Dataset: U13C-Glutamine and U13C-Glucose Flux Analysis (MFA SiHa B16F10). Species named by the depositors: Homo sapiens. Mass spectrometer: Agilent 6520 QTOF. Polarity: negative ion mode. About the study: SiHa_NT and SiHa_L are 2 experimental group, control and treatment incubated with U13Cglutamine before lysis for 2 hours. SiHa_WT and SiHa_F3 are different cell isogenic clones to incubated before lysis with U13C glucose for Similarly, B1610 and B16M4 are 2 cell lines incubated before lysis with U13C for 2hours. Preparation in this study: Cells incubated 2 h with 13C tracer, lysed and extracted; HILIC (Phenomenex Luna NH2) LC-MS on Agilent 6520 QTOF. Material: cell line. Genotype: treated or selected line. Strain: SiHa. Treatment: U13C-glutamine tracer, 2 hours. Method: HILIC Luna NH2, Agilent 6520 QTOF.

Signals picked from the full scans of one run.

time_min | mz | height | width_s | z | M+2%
17.36 | 249.017 | 1.3e3 | 7 | - | -
17.37 | 196.995 | 1.5e3 | 9 | - | -
17.39 | 214.919 | 2.9e3 | 8 | - | -
17.41 | 289.056 | 1.2e3 | 12 | - | -
17.42 | 261.073 | 2.6e3 | 23 | - | -
17.42 | 270.932 | 2.4e3 | 46 | - | -
17.42 | 344.036 | 1.4e3 | 14 | - | -
17.42 | 150.944 | 1.4e3 | 20 | - | -
17.42 | 432.261 | 1.3e3 | 8 | - | -
17.42 | 428.837 | 1.2e3 | 17 | 1 | -
17.44 | 229.047 | 2.5e3 | 21 | - | -
17.44 | 216.917 | 1.1e3 | 24 | - | -
17.44 | 439.873 | 9.9e2 | 15 | - | -
17.46 | 229.049 | 1.8e3 | 19 | - | -
17.46 | 261.123 | 1.3e3 | 19 | - | -
17.46 | 318.889 | 1.3e3 | 26 | - | -
17.47 | 233.050 | 1.7e3 | 9 | - | -
17.47 | 159.894 | 1.4e3 | 17 | - | -
17.49 | 364.890 | 1.5e3 | 54 | - | -
17.49 | 177.900 | 1.4e3 | 12 | - | -
17.49 | 432.265 | 1.3e3 | 22 | - | -
17.49 | 380.904 | 1.0e3 | 7 | - | -
17.49 | 286.073 | 1.0e3 | 12 | - | -
17.51 | 351.859 | 1.4e3 | 20 | - | -
17.51 | 289.061 | 1.2e3 | 8 | - | -
17.52 | 188.905 | 1.6e3 | 15 | - | -
17.52 | 175.954 | 1.2e3 | 10 | - | -
17.54 | 362.052 | 1.5e3 | 17 | - | -
17.54 | 177.896 | 1.5e3 | 7 | - | -
17.54 | 956.975 | 1.3e3 | 168 | - | -
17.56 | 304.084 | 2.5e3 | 24 | - | -
17.56 | 275.104 | 2.1e3 | 53 | - | -
17.57 | 271.884 | 1.1e3 | 26 | - | -
17.59 | 253.022 | 2.7e3 | 84 | - | -
17.59 | 176.927 | 2.4e3 | 21 | - | -
17.59 | 271.098 | 2.0e3 | 68 | - | -
17.59 | 192.071 | 1.6e3 | 79 | - | -
17.59 | 146.037 | 1.2e3 | 27 | - | -
17.61 | 248.873 | 1.7e3 | 11 | - | -
17.61 | 473.286 | 1.1e3 | 35 | - | -
